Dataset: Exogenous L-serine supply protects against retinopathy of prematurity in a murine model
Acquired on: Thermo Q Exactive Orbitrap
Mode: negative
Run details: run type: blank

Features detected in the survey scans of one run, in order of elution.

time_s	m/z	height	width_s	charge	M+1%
1062	154.9117	9.6e3	27	-	-
1062	372.8643	5.4e3	136	-	-
1063	94.9963	2.7e4	5	-	-
1063	175.0610	1.2e4	10	-	-
1065	122.0345	2.8e4	15	-	-
1065	90.0085	1.8e4	8	-	-
1065	147.0661	1.5e4	12	-	-
1065	149.0455	1.2e4	7	-	-
1065	161.0453	9.0e3	8	-	-
1065	214.0720	6.5e3	30	-	-
1065	225.0882	6.2e3	23	-	-
1065	117.0192	6.1e3	16	-	-
1065	158.0457	5.9e3	54	-	-
1065	119.0235	5.6e3	8	-	-
1065	185.0817	5.4e3	10	-	-
1065	294.8943	5.4e3	51	-	-
1065	162.0771	5.2e3	8	-	-
1067	172.9972	1.8e4	29	-	-
1067	119.0388	9.2e3	58	-	-
1067	76.9809	8.5e3	77	-	-
1069	94.9958	3.1e4	14	-	-
1069	334.8717	6.1e3	22	-	-
1070	88.4885	5.2e3	21	-	-
1071	84.7046	6.1e3	40	-	-
1076	94.9621	3.1e4	17	-	-
1076	238.8995	6.0e3	29	-	-
1080	147.0283	8.3e3	28	-	-
1080	196.9028	5.8e3	15	-	-
1080	177.0390	5.2e3	38	-	-
1081	154.9805	1.0e4	29	-	-
1081	121.0197	5.4e3	43	-	-
1083	172.9984	1.6e4	12	-	-
1084	94.9962	3.2e4	11	-	-
1084	94.9628	2.9e4	14	-	-
1084	172.9160	2.0e4	14	-	-
1084	156.0553	5.2e3	28	-	-
1085	164.0101	2.0e4	8	-	-
1085	142.0152	1.6e4	8	-	-
1085	196.0512	1.3e4	8	-	-
1085	173.0819	5.9e3	25	-	-
